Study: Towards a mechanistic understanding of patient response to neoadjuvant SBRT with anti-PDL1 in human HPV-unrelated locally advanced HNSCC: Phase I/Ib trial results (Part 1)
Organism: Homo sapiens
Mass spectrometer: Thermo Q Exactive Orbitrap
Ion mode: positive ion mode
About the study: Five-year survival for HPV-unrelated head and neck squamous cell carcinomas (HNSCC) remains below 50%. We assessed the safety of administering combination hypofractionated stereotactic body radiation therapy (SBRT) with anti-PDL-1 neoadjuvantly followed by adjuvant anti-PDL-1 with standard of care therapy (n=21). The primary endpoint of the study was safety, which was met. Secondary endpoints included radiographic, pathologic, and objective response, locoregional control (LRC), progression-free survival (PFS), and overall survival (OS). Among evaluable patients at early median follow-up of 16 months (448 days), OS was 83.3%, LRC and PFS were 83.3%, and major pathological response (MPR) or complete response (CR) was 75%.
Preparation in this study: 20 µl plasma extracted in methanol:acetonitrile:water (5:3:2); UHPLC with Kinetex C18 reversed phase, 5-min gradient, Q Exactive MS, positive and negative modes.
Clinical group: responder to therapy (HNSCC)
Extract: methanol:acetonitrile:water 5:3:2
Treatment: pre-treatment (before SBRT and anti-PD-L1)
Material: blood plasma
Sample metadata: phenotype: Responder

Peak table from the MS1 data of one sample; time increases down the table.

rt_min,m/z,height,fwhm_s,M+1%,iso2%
0.36,237.221,2.7e4,16,-,-
0.36,73.029,2.6e4,22,-,-
0.36,539.145,2.5e4,16,-,-
0.36,436.165,2.3e4,4,-,-
0.36,158.986,2.3e4,12,-,-
0.36,171.076,2.3e4,8,-,-
0.36,120.066,2.2e4,4,-,-
0.36,150.055,2.2e4,4,-,-
0.37,164.920,2.6e4,26,-,-
0.37,129.091,2.6e4,13,-,-
0.38,142.939,2.3e4,8,-,-
0.38,632.190,2.0e4,5,-,-
0.38,172.169,2.5e4,21,-,-
0.38,119.086,2.0e4,3,-,-
0.38,305.179,1.7e4,3,-,-
0.39,406.138,3.3e4,18,-,-
0.39,88.113,2.8e4,2,-,-
0.39,217.106,2.4e4,7,-,-
0.39,224.128,2.3e4,12,-,-
0.39,197.117,2.2e4,5,-,-
0.39,132.004,2.0e4,3,-,-
0.39,220.953,2.0e4,4,-,-
0.40,106.050,2.3e4,14,-,-
0.41,211.133,2.1e4,10,-,-
0.42,163.112,2.2e4,14,-,-
0.43,200.991,2.2e4,5,-,-
0.43,140.996,1.9e4,3,-,-
0.44,118.032,2.2e4,3,-,-
0.44,115.095,2.0e4,4,-,-
0.44,658.224,2.5e4,13,-,-
0.44,595.135,2.1e4,3,-,-
0.44,730.244,2.1e4,3,-,-
0.44,120.081,2.1e4,3,-,-
0.44,168.055,2.0e4,16,-,-
0.45,359.028,2.6e4,5,-,-
0.45,112.067,2.1e4,5,-,-
0.45,179.092,2.0e4,5,-,-
0.45,163.075,2.0e4,6,-,-
0.45,90.508,1.8e4,4,-,-
0.46,175.086,2.6e4,18,-,-
0.46,88.113,2.5e4,6,-,-
0.46,126.955,2.3e4,4,-,-
0.46,200.201,2.1e4,13,-,-
0.47,146.060,2.3e4,5,-,-
0.48,85.085,2.0e4,2,-,-
0.49,113.096,2.6e4,25,-,-
0.49,109.065,2.1e4,5,-,-
0.52,227.022,2.7e4,3,-,-
0.52,129.091,2.5e4,5,-,-
0.52,119.086,2.0e4,5,-,-
0.52,137.132,2.0e4,7,-,-
0.52,150.055,2.0e4,8,-,-
0.53,116.972,2.1e4,3,-,-
0.54,83.037,2.3e5,3,-,-
0.55,174.995,7.2e4,2,-,-
0.55,103.039,6.3e4,2,-,-
0.55,216.018,3.4e5,3,-,-
0.55,276.954,2.8e5,3,-,-
0.55,170.012,2.7e5,3,-,-
0.55,211.039,2.7e5,3,-,-
0.55,156.984,2.6e5,3,-,-
0.55,188.023,2.5e5,3,-,-
0.55,186.018,2.4e5,3,-,-
0.55,258.944,2.2e5,2,-,-
0.55,107.031,2.1e5,3,-,-
0.55,302.003,2.0e5,2,-,-
0.55,193.002,1.9e5,3,-,-
0.55,286.941,1.8e5,1,-,-
0.55,133.968,1.8e5,3,-,-
0.55,263.926,1.7e5,3,-,-
0.55,144.992,1.6e5,3,-,-
0.55,104.532,1.6e5,3,-,-
0.55,103.521,1.5e5,2,-,-
0.55,340.997,1.5e5,2,-,-
0.55,115.958,1.4e5,2,-,-
0.55,288.051,1.4e5,2,-,-
0.55,117.991,1.3e5,2,-,-
0.55,177.024,1.2e5,2,-,-
0.55,260.977,1.2e5,2,-,-
0.55,81.017,1.2e5,1,-,-
0.55,372.924,1.2e5,2,-,-
0.55,111.519,1.2e5,2,-,-
0.55,98.524,1.2e5,1,-,-
0.55,146.996,1.2e5,2,-,-
0.55,251.042,1.1e5,2,-,-
0.55,270.964,9.9e4,2,-,-
0.55,317.981,9.7e4,2,-,-
0.55,429.928,9.1e4,2,-,-
0.55,234.546,8.8e4,1,-,-
0.55,325.061,7.8e4,2,-,-
0.55,278.987,6.8e4,2,-,-
0.55,161.014,6.8e4,2,-,-
0.55,196.039,6.1e4,2,-,-
0.55,260.924,6.0e4,2,-,-
0.55,131.997,5.8e4,2,-,-
0.56,106.024,3.0e5,3,-,-
0.56,141.006,2.9e5,2,-,-
0.56,105.004,2.5e5,3,-,-
0.56,159.017,2.1e5,2,-,-
0.56,283.993,2.1e5,3,-,-
0.56,182.033,1.9e5,2,-,-
0.56,84.012,1.8e5,3,-,-
0.56,71.530,1.6e5,3,-,-
0.56,120.033,1.5e5,3,-,-
0.56,95.524,1.3e5,2,-,-
0.56,103.532,1.3e5,3,-,-
0.56,143.004,1.2e5,3,-,-
0.56,158.981,1.1e5,2,-,-
0.56,193.028,1.1e5,2,-,-
0.56,181.028,1.1e5,3,-,-
0.56,247.948,9.7e4,2,-,-
0.56,165.051,9.5e4,2,-,-
0.56,184.030,7.6e4,2,-,-
0.56,184.003,6.6e4,2,-,-
0.56,101.528,2.3e5,4,-,-
0.56,68.983,1.5e5,2,-,-
0.56,172.045,1.3e5,2,-,-
0.56,97.029,1.2e5,4,-,-
0.56,177.051,9.8e4,2,-,-
0.57,72.029,1.9e5,3,-,-
0.57,158.021,7.6e4,2,-,-
0.57,160.524,3.3e5,2,-,-
0.57,147.516,2.0e5,2,-,-
0.57,84.038,1.8e5,3,-,-
0.57,101.053,1.7e5,2,-,-
0.57,149.016,1.7e5,2,-,-
0.57,195.061,1.6e5,3,-,-
0.57,171.043,1.5e5,2,-,-
0.57,140.010,1.3e5,2,-,-
0.57,267.013,1.1e5,2,-,-
0.57,286.025,1.0e5,2,-,-
0.58,113.036,3.3e5,3,-,-
0.58,97.534,3.3e5,2,-,-
0.58,362.886,3.2e5,1,-,-
0.58,74.034,3.2e5,2,-,-
0.58,198.940,3.0e5,2,-,-
0.58,344.875,2.9e5,2,-,-
0.58,180.044,2.9e5,2,-,-
0.58,168.010,2.8e5,3,-,-
0.58,326.931,2.7e5,1,-,-
0.58,259.937,2.7e5,1,-,-
0.58,396.885,2.6e5,1,-,-
0.58,115.087,2.5e5,2,-,-
0.58,114.559,2.5e5,3,-,-
0.58,147.999,2.4e5,2,-,-
0.58,458.855,2.3e5,1,-,-
0.58,203.223,2.3e5,2,-,-
0.58,86.993,2.1e5,2,-,-
0.58,394.918,2.1e5,1,-,-
0.58,157.028,2.1e5,2,-,-
0.58,124.544,2.1e5,3,-,-
0.58,474.833,2.0e5,1,-,-
0.58,106.029,2.0e5,2,-,-
0.58,346.908,1.9e5,1,-,-
0.58,134.012,1.9e5,3,-,-
0.58,79.517,1.8e5,2,-,-
0.58,196.973,1.6e5,2,-,-
0.58,156.014,1.5e5,3,-,-
0.58,437.912,1.5e5,1,-,-
0.58,106.964,1.3e5,3,-,-
0.58,96.535,1.3e5,2,-,-
0.58,143.011,1.2e5,1,-,-
0.58,80.035,1.0e5,2,-,-
0.58,532.860,3.0e5,1,-,-
0.58,261.961,2.9e5,2,-,-
0.58,67.511,2.5e5,2,-,-
0.58,278.893,2.2e5,2,-,-
0.58,88.526,2.2e5,4,-,-
0.58,400.935,2.1e5,2,-,-
0.58,213.018,2.0e5,2,-,-
0.58,80.989,2.0e5,2,-,-
0.58,80.017,2.0e5,2,-,-
0.58,600.847,1.8e5,1,-,-
0.58,93.025,1.6e5,3,-,-
0.58,146.165,1.6e5,3,-,-
0.58,177.996,1.6e5,2,-,-
0.58,224.927,1.5e5,2,-,-
0.58,90.020,1.4e5,3,-,-
0.58,126.983,1.4e5,1,-,-
0.58,88.521,1.3e5,3,-,-
0.58,106.992,1.2e5,3,-,-
0.58,536.910,1.2e5,2,-,-
0.58,91.528,1.2e5,3,-,-
0.58,190.002,1.1e5,2,-,-
0.58,74.976,8.1e4,3,-,-
0.59,606.864,2.5e5,1,-,-
0.59,468.922,2.0e5,1,-,-
0.59,674.851,1.8e5,1,-,-
0.59,742.837,1.8e5,1,-,-
0.59,544.894,3.3e5,2,-,-
0.59,662.851,3.0e5,1,-,-
0.59,304.895,2.9e5,3,-,-
0.59,612.881,2.9e5,2,-,-
0.59,292.914,1.9e5,2,-,-
0.59,113.529,1.4e5,3,-,-
0.59,372.883,1.3e5,2,-,-
0.60,937.810,3.0e5,2,-,-
0.60,680.868,2.3e5,2,-,-
0.60,748.855,2.2e5,2,-,-
0.60,130.492,2.0e5,3,-,-
